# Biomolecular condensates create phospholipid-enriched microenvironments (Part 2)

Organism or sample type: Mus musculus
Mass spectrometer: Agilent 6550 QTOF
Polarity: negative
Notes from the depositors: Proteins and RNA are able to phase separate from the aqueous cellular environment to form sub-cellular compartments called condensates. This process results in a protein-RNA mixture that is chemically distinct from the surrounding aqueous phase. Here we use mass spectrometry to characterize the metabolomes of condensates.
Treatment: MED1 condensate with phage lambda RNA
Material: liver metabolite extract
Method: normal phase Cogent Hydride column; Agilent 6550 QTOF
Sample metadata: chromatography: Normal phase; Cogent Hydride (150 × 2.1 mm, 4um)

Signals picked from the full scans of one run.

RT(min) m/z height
3.65 151.014 4.1e4
3.69 405.021 4.5e4
3.72 255.233 3.2e4
3.75 190.036 4.2e4
3.79 105.019 2.9e4
4.00 463.188 4.5e4
4.00 376.976 2.7e4
4.00 36.965 2.5e4
4.02 103.004 3.1e4
4.04 87.009 3.9e4
4.04 193.036 3.0e4
4.04 131.035 2.7e4
4.05 262.972 3.4e4
4.07 239.023 4.0e4
4.07 299.994 3.7e4
4.07 85.029 2.8e4
4.08 401.076 4.4e4
4.10 300.993 2.6e4
4.12 239.078 4.1e4
4.13 154.949 3.6e4
4.42 383.101 3.9e4
4.42 294.984 2.8e4
4.43 226.996 2.6e4
4.56 282.085 3.6e4
4.61 39.004 3.1e4
4.63 192.991 2.8e4
4.65 215.065 2.8e4
4.70 252.997 2.5e4
4.80 114.934 3.4e4
4.81 255.233 3.8e4
4.83 283.264 3.1e4
4.83 134.895 3.0e4
4.84 293.892 3.4e4
4.86 244.988 2.7e4
4.88 195.906 3.6e4
4.95 220.989 3.3e4
4.96 309.039 2.5e4
4.98 143.082 3.3e4
5.01 88.004 2.7e4
5.21 860.194 3.9e4
5.24 168.015 3.5e4
5.42 123.545 3.3e4
5.56 333.038 4.5e4
5.57 580.152 2.9e4
6.14 306.041 3.9e4
6.15 168.988 3.1e4
6.42 458.120 4.1e4
6.52 305.045 4.1e4
6.52 445.076 3.3e4
6.63 499.051 4.1e4
6.65 749.079 3.9e4
6.80 116.928 2.5e4
7.08 195.051 3.7e4
7.31 224.024 3.9e4
7.33 138.972 3.1e4
7.33 188.982 2.7e4
7.44 100.934 2.8e4
7.56 172.958 2.7e4
7.61 60.017 2.9e4
7.66 100.934 2.8e4
7.66 188.983 2.7e4
7.67 389.050 2.9e4
7.74 324.094 3.4e4
7.81 203.104 2.6e4
8.05 219.051 2.9e4
8.09 565.128 3.5e4
8.12 608.079 2.6e4
8.15 289.513 3.1e4
8.20 282.021 3.3e4
8.24 684.051 2.7e4
8.30 173.009 3.8e4
8.30 370.062 3.2e4
8.35 393.012 4.0e4
8.35 389.014 3.2e4
8.37 145.540 3.2e4
8.38 111.009 3.7e4
8.40 650.057 3.1e4
8.42 118.994 2.5e4
8.48 282.066 2.6e4
8.48 130.052 2.4e4
8.50 352.052 4.2e4
8.57 144.994 4.5e4
8.57 127.077 2.6e4
8.58 148.044 3.7e4
8.60 89.024 3.3e4
8.60 784.148 2.2e4
8.60 308.996 2.1e4
8.62 268.049 4.0e4
8.62 162.983 3.4e4
8.62 235.993 3.1e4
8.62 244.987 2.1e4
8.67 622.133 2.3e4
8.67 194.990 2.3e4
8.68 325.034 4.5e4
8.68 417.073 4.4e4
8.68 220.989 2.3e4
8.70 251.004 4.1e4
8.70 560.078 2.7e4
8.75 640.140 4.3e4
8.75 1034.992 4.0e4
8.75 289.276 3.5e4
8.75 607.133 2.7e4
8.75 473.032 2.1e4
8.77 170.992 2.3e4
8.77 447.035 2.1e4
8.78 99.009 3.8e4
8.78 161.045 2.6e4
8.80 188.982 3.7e4
8.80 138.985 3.1e4
8.83 289.961 2.7e4
8.85 250.002 2.7e4
8.85 204.054 2.3e4
8.87 146.046 4.4e4
8.87 145.540 2.1e4
8.90 249.977 2.3e4
8.93 336.899 2.7e4
8.95 276.047 4.1e4
8.95 535.819 4.0e4
8.95 94.995 3.2e4
8.95 840.575 2.8e4
8.95 293.177 2.0e4
9.00 129.019 3.2e4
9.00 173.005 2.9e4
9.08 260.457 1.6e4
9.10 174.089 4.4e4
9.10 523.820 3.1e4
9.10 378.098 2.4e4
9.10 323.032 2.2e4
9.10 244.058 2.0e4
9.11 816.575 4.2e4
9.11 401.999 1.9e4
9.11 300.022 1.5e4
9.13 68.996 4.1e4
9.13 243.063 2.0e4
9.15 128.035 4.1e4
9.15 287.984 4.1e4
9.15 144.067 2.8e4
9.15 159.067 1.5e4
9.16 170.046 2.6e4
9.18 605.149 1.7e4
9.20 613.140 2.5e4
9.20 580.042 1.0e4
9.21 276.995 1.8e4
9.21 226.997 1.6e4
9.21 404.047 1.3e4
9.21 450.019 9.9e3
9.21 402.998 9.3e3
9.21 287.006 7.7e3
9.23 270.066 1.9e4
9.23 161.045 1.8e4
9.23 156.030 1.1e4
9.23 636.040 1.0e4
9.23 423.009 9.9e3
9.23 227.202 7.7e3
9.24 259.002 1.2e4
9.24 451.013 8.7e3
9.26 88.040 3.1e4
9.26 244.987 2.4e4
9.26 428.042 2.4e4
9.26 194.990 2.3e4
9.26 202.998 1.2e4
9.26 305.999 1.1e4
9.26 208.934 8.5e3
9.26 503.008 8.3e3
9.26 487.020 8.2e3
9.26 307.001 8.0e3
9.28 283.264 3.8e4
9.28 61.988 2.7e4
9.28 202.073 2.4e4
9.28 252.998 2.3e4
9.28 321.001 2.1e4
9.28 212.060 1.6e4
9.28 113.926 1.2e4
9.28 267.009 1.1e4
9.28 204.015 1.1e4
9.28 288.997 1.0e4
9.28 171.139 9.4e3
9.28 399.009 8.9e3
9.29 290.036 4.2e4
9.29 255.233 3.3e4
9.29 229.046 3.0e4
9.29 270.988 1.7e4
9.29 131.945 1.5e4
9.29 348.904 1.4e4
9.29 92.996 1.2e4
9.29 668.192 1.2e4
9.29 146.989 1.1e4
9.29 455.009 8.4e3
9.29 387.005 7.4e3
9.31 170.992 2.4e4
9.31 431.010 1.4e4
9.31 180.991 1.4e4
9.31 376.991 1.3e4
9.31 317.031 1.2e4
9.31 185.057 1.2e4
9.31 280.993 9.1e3
9.31 282.017 8.0e3
9.31 237.001 7.7e3
9.33 242.987 2.8e4
9.33 309.000 1.5e4
